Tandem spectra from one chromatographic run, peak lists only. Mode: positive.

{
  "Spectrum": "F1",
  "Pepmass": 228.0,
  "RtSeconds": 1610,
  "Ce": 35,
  "ions": [[185.1, 5], [186.8, 100]]
}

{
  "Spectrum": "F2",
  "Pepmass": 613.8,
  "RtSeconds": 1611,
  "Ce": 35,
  "ions": [[173.9, 49], [596.8, 100]]
}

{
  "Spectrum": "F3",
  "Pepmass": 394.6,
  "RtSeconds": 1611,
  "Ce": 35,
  "ions": [[176.9, 100], [336.2, 61], [342.4, 40], [377.4, 34]]
}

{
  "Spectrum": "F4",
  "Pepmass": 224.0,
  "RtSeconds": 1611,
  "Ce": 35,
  "ions": [[177.9, 21], [180.1, 24], [182.1, 23], [183.0, 100], [193.0, 8], [207.1, 47]]
}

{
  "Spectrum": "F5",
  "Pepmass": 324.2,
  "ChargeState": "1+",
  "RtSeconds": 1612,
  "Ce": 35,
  "ions": [[212.1, 4], [268.1, 100]]
}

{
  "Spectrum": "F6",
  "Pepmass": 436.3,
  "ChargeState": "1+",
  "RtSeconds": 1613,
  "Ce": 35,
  "ions": [[245.4, 4], [391.1, 100], [403.2, 8]]
}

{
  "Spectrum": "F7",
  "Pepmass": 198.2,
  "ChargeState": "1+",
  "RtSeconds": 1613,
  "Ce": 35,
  "ions": [[68.9, 43], [81.0, 70], [82.9, 100], [95.0, 62], [96.9, 85], [107.0, 42], [120.9, 77], [128.2, 44], [156.9, 66], [180.2, 48]]
}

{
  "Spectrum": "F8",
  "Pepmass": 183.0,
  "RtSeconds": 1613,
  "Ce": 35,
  "ions": [[141.9, 100], [159.8, 3]]
}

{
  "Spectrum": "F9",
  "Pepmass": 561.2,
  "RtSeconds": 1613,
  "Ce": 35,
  "ions": [[504.5, 63], [516.9, 33], [527.0, 55], [542.7, 100]]
}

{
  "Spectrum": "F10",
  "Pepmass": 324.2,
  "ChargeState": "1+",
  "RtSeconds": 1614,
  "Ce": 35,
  "ions": [[268.2, 100]]
}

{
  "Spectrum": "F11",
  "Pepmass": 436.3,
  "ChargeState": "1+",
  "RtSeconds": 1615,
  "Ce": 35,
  "ions": [[260.7, 11], [391.0, 100], [424.2, 8]]
}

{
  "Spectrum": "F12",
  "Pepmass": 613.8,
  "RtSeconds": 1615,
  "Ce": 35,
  "ions": [[191.0, 18], [463.4, 90], [592.7, 100]]
}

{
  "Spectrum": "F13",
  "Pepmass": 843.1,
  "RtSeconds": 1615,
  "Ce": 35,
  "ions": [[269.0, 42], [318.9, 100], [461.4, 57], [775.4, 69]]
}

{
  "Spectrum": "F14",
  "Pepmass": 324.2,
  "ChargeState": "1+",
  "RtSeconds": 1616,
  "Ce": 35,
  "ions": [[268.2, 100]]
}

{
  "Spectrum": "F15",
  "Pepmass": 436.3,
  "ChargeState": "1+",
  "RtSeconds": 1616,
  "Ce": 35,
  "ions": [[391.2, 100], [434.1, 14]]
}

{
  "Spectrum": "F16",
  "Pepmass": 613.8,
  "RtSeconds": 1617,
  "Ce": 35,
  "ions": [[595.4, 52], [600.0, 28], [604.8, 100]]
}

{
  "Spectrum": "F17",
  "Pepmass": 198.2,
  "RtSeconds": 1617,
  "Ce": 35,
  "ions": [[82.9, 78], [83.9, 21], [85.0, 35], [95.0, 14], [97.1, 100], [99.9, 70], [106.9, 46], [111.0, 14], [120.9, 54], [156.9, 20]]
}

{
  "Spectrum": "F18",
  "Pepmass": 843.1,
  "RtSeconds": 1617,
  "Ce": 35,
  "ions": [[716.4, 100], [757.4, 45], [793.7, 96], [800.7, 50]]
}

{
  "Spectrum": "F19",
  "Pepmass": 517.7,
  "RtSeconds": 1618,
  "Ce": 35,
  "ions": [[197.6, 88], [499.3, 100]]
}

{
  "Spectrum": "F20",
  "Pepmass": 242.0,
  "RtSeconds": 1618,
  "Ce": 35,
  "ions": [[197.0, 21], [200.8, 100], [214.1, 19], [223.0, 5], [224.1, 20], [241.8, 5]]
}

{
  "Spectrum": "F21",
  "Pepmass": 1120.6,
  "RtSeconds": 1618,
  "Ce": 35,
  "ions": [[558.4, 100], [1103.6, 32]]
}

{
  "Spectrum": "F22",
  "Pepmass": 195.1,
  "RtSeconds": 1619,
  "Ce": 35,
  "ions": [[88.4, 8], [106.9, 35], [133.2, 18], [138.0, 100], [154.0, 19], [176.6, 8]]
}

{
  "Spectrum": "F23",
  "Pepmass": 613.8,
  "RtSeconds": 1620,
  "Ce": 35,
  "ions": [[567.7, 65], [577.8, 100]]
}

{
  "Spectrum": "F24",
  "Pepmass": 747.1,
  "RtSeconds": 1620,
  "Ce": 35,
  "ions": [[588.2, 42], [716.7, 37], [746.7, 100]]
}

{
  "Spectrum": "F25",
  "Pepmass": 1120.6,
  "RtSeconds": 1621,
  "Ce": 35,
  "ions": [[345.5, 100]]
}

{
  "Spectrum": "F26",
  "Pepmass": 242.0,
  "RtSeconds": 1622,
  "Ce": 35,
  "ions": [[195.7, 4], [201.0, 100], [210.1, 7], [218.9, 5], [233.8, 15]]
}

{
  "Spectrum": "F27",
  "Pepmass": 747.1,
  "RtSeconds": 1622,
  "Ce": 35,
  "ions": [[597.4, 39], [667.1, 20], [675.2, 100]]
}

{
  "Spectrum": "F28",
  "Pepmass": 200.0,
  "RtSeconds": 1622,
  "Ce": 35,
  "ions": [[71.9, 4], [125.2, 5], [155.9, 8], [158.9, 100], [170.5, 9], [182.1, 11]]
}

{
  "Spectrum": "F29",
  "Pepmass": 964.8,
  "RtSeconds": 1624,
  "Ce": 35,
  "ions": [[356.2, 46], [672.0, 74], [947.6, 100]]
}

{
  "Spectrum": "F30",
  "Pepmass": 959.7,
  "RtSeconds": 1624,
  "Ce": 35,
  "ions": [[284.0, 48], [487.3, 65], [913.1, 100]]
}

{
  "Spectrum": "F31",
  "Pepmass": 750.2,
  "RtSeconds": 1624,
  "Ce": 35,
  "ions": [[731.6, 100], [739.1, 96]]
}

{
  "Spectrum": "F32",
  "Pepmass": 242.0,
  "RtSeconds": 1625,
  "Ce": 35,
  "ions": [[200.9, 100], [224.0, 89]]
}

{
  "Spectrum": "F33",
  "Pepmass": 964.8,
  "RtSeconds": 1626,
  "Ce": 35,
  "ions": [[642.2, 52], [851.5, 39], [931.8, 100]]
}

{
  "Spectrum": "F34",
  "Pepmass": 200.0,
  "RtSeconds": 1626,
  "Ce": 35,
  "ions": [[158.9, 100]]
}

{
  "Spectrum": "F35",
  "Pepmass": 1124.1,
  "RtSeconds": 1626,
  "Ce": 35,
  "ions": [[315.8, 100], [337.9, 84]]
}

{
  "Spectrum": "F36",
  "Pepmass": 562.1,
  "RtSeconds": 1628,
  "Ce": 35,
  "ions": [[459.3, 25], [524.0, 100], [534.7, 55]]
}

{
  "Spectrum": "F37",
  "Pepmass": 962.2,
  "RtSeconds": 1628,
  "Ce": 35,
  "ions": [[612.6, 83], [885.9, 100]]
}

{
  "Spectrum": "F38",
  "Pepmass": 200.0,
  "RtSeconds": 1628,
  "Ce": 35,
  "ions": [[157.9, 5], [158.9, 100], [172.6, 7], [176.8, 15], [182.1, 10], [199.7, 3]]
}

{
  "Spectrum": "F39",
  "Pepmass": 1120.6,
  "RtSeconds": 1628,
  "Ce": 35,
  "ions": [[988.5, 100]]
}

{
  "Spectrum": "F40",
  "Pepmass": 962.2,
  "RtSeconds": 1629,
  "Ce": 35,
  "ions": [[436.5, 27], [888.9, 100], [916.8, 54]]
}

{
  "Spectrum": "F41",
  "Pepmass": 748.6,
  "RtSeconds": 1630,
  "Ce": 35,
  "ions": [[257.4, 45], [332.2, 13], [502.6, 23], [712.2, 100]]
}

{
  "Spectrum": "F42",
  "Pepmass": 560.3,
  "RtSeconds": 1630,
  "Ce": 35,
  "ions": [[499.2, 100], [516.6, 21], [519.0, 22], [531.3, 83]]
}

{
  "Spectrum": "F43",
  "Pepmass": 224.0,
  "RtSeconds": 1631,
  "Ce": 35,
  "ions": [[159.0, 4], [162.8, 6], [178.7, 9], [181.7, 9], [182.9, 100], [195.8, 7], [207.1, 37]]
}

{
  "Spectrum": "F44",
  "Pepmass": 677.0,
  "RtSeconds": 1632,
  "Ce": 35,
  "ions": [[590.4, 100], [617.8, 52], [635.8, 30], [640.6, 73]]
}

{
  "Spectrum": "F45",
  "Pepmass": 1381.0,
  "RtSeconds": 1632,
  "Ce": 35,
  "ions": [[694.3, 58], [965.5, 100]]
}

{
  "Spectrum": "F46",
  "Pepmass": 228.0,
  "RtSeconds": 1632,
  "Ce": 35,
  "ions": [[187.0, 100]]
}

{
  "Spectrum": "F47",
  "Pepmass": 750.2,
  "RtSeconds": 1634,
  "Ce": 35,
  "ions": [[740.6, 100]]
}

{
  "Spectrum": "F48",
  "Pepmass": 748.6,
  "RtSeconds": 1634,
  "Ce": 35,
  "ions": [[713.4, 100]]
}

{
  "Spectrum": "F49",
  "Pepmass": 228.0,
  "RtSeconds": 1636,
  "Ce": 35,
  "ions": [[171.2, 6], [172.1, 7], [187.0, 100], [211.1, 3]]
}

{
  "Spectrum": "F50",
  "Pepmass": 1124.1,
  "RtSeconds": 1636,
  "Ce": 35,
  "ions": [[991.1, 100]]
}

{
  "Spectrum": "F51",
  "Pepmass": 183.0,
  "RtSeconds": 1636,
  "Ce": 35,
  "ions": [[141.9, 100]]
}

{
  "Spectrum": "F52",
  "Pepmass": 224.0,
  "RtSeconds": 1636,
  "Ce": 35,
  "ions": [[180.8, 13], [183.0, 100]]
}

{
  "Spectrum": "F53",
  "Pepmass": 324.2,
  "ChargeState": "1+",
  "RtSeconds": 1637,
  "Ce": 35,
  "ions": [[212.1, 4], [268.2, 100]]
}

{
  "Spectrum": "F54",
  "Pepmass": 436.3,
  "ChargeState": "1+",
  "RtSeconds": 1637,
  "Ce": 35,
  "ions": [[391.2, 100]]
}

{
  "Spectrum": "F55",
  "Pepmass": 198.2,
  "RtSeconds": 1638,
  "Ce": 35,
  "ions": [[72.2, 20], [81.1, 27], [92.9, 32], [96.9, 100], [99.0, 21], [121.1, 42], [124.2, 27], [135.1, 26], [156.9, 14], [178.8, 19]]
}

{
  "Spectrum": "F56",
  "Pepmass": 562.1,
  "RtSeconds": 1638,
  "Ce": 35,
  "ions": [[472.1, 22], [502.8, 19], [516.4, 55], [520.9, 100], [544.7, 87]]
}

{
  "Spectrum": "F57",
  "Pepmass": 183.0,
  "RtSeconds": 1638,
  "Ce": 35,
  "ions": [[53.6, 5], [138.9, 5], [141.9, 100]]
}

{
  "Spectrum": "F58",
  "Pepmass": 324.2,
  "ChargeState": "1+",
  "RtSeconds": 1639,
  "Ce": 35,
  "ions": [[268.1, 100]]
}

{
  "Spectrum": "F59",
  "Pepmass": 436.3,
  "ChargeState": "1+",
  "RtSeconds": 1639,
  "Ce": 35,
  "ions": [[149.3, 3], [267.5, 4], [320.7, 7], [359.0, 5], [391.2, 100]]
}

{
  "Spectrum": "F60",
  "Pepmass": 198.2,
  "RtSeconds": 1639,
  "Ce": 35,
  "ions": [[68.7, 22], [80.9, 20], [83.0, 19], [93.0, 29], [97.0, 19], [99.9, 21], [107.1, 37], [121.0, 18], [136.1, 18], [157.0, 100]]
}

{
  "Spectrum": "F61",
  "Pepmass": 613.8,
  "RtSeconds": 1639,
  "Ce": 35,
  "ions": [[365.4, 43], [568.2, 100]]
}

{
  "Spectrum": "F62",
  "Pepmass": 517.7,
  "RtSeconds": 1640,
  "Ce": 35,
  "ions": [[323.8, 37], [499.9, 100]]
}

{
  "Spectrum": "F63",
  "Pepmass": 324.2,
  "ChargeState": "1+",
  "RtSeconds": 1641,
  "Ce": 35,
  "ions": [[268.2, 100], [300.3, 4]]
}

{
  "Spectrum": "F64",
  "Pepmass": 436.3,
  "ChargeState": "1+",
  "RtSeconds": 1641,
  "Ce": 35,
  "ions": [[148.8, 5], [390.8, 100], [391.5, 18], [394.7, 7]]
}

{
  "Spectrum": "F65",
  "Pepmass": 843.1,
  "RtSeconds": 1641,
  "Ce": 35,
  "ions": [[446.1, 100]]
}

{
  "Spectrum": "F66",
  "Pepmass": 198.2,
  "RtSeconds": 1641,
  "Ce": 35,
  "ions": [[69.0, 57], [82.9, 56], [93.0, 36], [95.0, 55], [100.1, 60], [111.0, 34], [114.1, 100], [156.2, 31], [156.9, 37], [163.2, 32]]
}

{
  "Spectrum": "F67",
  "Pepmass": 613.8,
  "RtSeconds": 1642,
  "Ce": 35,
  "ions": [[575.8, 20], [583.0, 100], [596.1, 100]]
}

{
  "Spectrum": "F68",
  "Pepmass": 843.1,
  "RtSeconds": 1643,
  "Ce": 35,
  "ions": [[470.1, 100]]
}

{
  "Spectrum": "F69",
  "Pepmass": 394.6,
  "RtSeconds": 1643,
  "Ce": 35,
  "ions": [[200.5, 100]]
}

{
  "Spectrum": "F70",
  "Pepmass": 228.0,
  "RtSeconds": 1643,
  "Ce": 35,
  "ions": [[112.7, 3], [144.3, 7], [186.9, 100], [209.9, 5]]
}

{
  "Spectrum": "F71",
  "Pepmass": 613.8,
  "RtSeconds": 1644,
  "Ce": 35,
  "ions": [[311.8, 31], [410.7, 16], [455.2, 57], [586.8, 39], [613.6, 100]]
}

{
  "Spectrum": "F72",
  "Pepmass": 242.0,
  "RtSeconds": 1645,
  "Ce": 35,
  "ions": [[200.8, 64], [206.0, 82], [214.4, 12], [219.0, 26], [224.1, 100], [236.3, 18]]
}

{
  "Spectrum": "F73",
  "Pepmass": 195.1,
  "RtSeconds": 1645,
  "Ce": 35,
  "ions": [[88.8, 15], [123.0, 4], [133.1, 17], [138.0, 100], [151.1, 9], [153.8, 11], [195.1, 4]]
}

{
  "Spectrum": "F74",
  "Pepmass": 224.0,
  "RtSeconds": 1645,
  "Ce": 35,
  "ions": [[182.9, 100], [193.0, 14], [196.1, 14], [207.2, 17], [208.1, 6]]
}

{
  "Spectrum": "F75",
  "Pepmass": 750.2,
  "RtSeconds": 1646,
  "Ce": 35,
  "ions": [[566.7, 100]]
}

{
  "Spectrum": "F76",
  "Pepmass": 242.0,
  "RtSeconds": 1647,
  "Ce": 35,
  "ions": [[184.1, 15], [197.4, 14], [200.7, 100], [224.2, 55]]
}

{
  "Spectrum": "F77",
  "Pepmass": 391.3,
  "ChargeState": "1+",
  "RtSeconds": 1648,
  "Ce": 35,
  "ions": [[149.0, 100], [150.0, 18], [203.3, 56], [279.5, 13], [280.3, 15], [320.0, 9], [374.8, 28]]
}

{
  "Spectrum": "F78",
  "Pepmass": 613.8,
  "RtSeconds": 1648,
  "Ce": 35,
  "ions": [[415.4, 44], [467.0, 59], [473.6, 100]]
}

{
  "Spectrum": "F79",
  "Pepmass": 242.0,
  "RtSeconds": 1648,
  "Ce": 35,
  "ions": [[200.9, 100], [224.3, 15]]
}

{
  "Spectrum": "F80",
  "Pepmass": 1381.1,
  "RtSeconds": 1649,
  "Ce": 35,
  "ions": [[474.0, 25], [502.1, 20], [985.4, 100]]
}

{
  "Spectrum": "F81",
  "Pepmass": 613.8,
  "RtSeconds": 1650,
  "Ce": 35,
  "ions": [[351.6, 36], [415.1, 43], [571.8, 52], [581.6, 100]]
}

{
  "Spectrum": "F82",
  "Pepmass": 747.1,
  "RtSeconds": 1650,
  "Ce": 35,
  "ions": [[703.2, 100]]
}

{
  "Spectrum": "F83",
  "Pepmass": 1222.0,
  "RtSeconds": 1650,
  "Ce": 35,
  "ions": [[623.3, 16], [866.2, 19], [877.9, 15], [878.8, 16], [879.4, 23], [900.0, 31], [990.3, 81], [991.4, 24], [1090.2, 100], [1222.1, 76]]
}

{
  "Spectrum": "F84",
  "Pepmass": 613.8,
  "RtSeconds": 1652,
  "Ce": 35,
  "ions": [[576.7, 100]]
}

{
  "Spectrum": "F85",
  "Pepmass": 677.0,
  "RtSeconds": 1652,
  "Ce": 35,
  "ions": [[658.9, 36], [668.9, 100]]
}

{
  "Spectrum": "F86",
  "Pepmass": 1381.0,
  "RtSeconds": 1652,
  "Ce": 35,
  "ions": [[409.9, 100], [672.3, 78]]
}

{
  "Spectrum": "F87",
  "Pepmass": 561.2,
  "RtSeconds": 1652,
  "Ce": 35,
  "ions": [[238.8, 28], [327.2, 52], [409.8, 33], [537.4, 100], [543.0, 70]]
}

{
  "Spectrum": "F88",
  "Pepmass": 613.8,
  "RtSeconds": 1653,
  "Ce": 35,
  "ions": [[315.9, 100], [594.9, 43]]
}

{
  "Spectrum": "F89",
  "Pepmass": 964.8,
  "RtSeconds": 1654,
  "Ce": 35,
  "ions": [[359.1, 97], [679.8, 25], [847.6, 35], [898.6, 100]]
}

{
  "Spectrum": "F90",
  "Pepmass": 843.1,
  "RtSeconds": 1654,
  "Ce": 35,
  "ions": [[770.3, 100], [824.3, 27]]
}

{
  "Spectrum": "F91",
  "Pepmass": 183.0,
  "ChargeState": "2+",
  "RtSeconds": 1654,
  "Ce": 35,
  "ions": [[139.0, 4], [141.9, 100], [159.6, 4]]
}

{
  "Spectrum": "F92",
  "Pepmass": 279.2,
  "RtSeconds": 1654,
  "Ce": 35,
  "ions": [[149.1, 23], [179.2, 15], [204.1, 24], [204.9, 100], [243.3, 15], [251.2, 27], [258.5, 43]]
}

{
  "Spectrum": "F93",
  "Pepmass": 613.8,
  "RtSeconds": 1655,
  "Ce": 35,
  "ions": [[223.1, 40], [435.0, 100], [596.0, 58]]
}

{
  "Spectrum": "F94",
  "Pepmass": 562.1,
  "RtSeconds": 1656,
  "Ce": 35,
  "ions": [[415.8, 84], [518.1, 23], [561.9, 100]]
}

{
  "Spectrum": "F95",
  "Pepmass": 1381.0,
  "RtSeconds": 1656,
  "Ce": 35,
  "ions": [[1362.5, 100]]
}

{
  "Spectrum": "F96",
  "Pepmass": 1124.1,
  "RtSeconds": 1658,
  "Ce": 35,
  "ions": [[856.9, 100]]
}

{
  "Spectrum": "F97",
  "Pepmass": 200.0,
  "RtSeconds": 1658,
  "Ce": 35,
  "ions": [[72.5, 8], [92.9, 18], [107.9, 7], [158.9, 100]]
}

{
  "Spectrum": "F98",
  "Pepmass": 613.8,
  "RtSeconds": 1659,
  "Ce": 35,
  "ions": [[545.7, 100], [577.7, 54]]
}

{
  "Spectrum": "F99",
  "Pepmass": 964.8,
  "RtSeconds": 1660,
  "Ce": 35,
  "ions": [[304.9, 100], [720.7, 93]]
}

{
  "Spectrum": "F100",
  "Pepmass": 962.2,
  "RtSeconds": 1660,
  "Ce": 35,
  "ions": [[297.4, 100], [885.3, 31]]
}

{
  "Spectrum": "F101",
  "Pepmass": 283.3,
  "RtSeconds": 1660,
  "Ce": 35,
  "ions": [[88.8, 11], [133.0, 22], [151.3, 25], [177.2, 13], [195.2, 14], [239.1, 11], [241.2, 14], [241.9, 13], [247.3, 11], [265.2, 100]]
}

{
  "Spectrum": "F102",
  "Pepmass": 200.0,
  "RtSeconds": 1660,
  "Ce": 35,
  "ions": [[109.3, 6], [137.0, 8], [153.8, 8], [158.9, 100], [181.3, 6], [182.1, 12], [183.9, 3]]
}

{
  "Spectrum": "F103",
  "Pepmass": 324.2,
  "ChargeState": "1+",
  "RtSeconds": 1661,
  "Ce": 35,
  "ions": [[268.2, 100]]
}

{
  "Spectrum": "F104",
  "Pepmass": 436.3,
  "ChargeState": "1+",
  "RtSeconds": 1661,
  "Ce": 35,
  "ions": [[245.8, 6], [348.4, 7], [391.1, 100], [395.0, 4], [417.4, 7], [418.4, 8]]
}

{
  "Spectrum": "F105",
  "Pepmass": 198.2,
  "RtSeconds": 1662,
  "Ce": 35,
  "ions": [[69.0, 27], [71.1, 25], [82.8, 56], [95.0, 76], [96.9, 95], [100.0, 30], [107.1, 100], [120.1, 28], [156.8, 55], [181.1, 25]]
}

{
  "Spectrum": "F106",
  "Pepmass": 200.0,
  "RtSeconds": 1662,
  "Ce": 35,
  "ions": [[68.9, 6], [78.8, 3], [98.1, 6], [153.3, 4], [158.8, 100], [172.3, 4]]
}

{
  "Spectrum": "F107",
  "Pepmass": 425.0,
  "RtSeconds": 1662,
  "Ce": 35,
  "ions": [[145.0, 47], [335.1, 75], [407.6, 100]]
}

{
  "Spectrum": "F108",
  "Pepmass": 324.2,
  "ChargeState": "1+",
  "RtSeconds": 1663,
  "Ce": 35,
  "ions": [[212.0, 5], [268.1, 100]]
}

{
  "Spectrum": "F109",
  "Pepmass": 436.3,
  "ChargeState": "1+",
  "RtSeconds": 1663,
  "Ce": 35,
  "ions": [[261.1, 4], [310.4, 5], [376.4, 6], [391.1, 100]]
}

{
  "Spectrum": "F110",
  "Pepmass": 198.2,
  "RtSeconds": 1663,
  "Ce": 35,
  "ions": [[71.8, 14], [78.9, 8], [83.0, 17], [94.9, 35], [96.8, 43], [99.9, 7], [106.9, 17], [111.1, 21], [125.0, 24], [157.0, 100]]
}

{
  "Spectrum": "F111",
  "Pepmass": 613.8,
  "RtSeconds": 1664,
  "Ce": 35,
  "ions": [[339.1, 100], [437.2, 43]]
}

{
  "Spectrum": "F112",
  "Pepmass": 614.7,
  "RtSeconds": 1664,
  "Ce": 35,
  "ions": [[283.3, 59], [340.7, 100]]
}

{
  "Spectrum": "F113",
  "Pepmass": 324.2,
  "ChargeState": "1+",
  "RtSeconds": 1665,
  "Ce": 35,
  "ions": [[268.2, 100]]
}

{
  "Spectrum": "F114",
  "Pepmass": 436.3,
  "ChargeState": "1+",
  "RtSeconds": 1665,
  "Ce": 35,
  "ions": [[144.1, 3], [279.3, 3], [324.7, 4], [338.1, 10], [389.9, 5], [391.1, 100], [405.0, 9]]
}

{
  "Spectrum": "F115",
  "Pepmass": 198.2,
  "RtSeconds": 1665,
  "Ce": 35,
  "ions": [[70.1, 40], [71.9, 51], [82.9, 92], [93.0, 71], [96.9, 86], [107.1, 91], [114.1, 100], [124.9, 37], [135.3, 53], [157.0, 38]]
}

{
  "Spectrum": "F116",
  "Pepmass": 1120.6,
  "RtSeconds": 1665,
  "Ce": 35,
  "ions": [[1085.6, 100]]
}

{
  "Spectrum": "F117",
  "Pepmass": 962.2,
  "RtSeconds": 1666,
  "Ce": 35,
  "ions": [[387.1, 100], [883.5, 49], [920.8, 71]]
}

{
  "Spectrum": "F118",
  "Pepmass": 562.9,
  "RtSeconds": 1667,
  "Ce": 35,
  "ions": [[144.7, 27], [255.4, 21], [368.5, 17], [499.3, 20], [522.0, 13], [545.2, 12], [547.9, 100]]
}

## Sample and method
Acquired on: LTQ-FT (Thermo Fisher Scientific)
This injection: blank or medium control
Title: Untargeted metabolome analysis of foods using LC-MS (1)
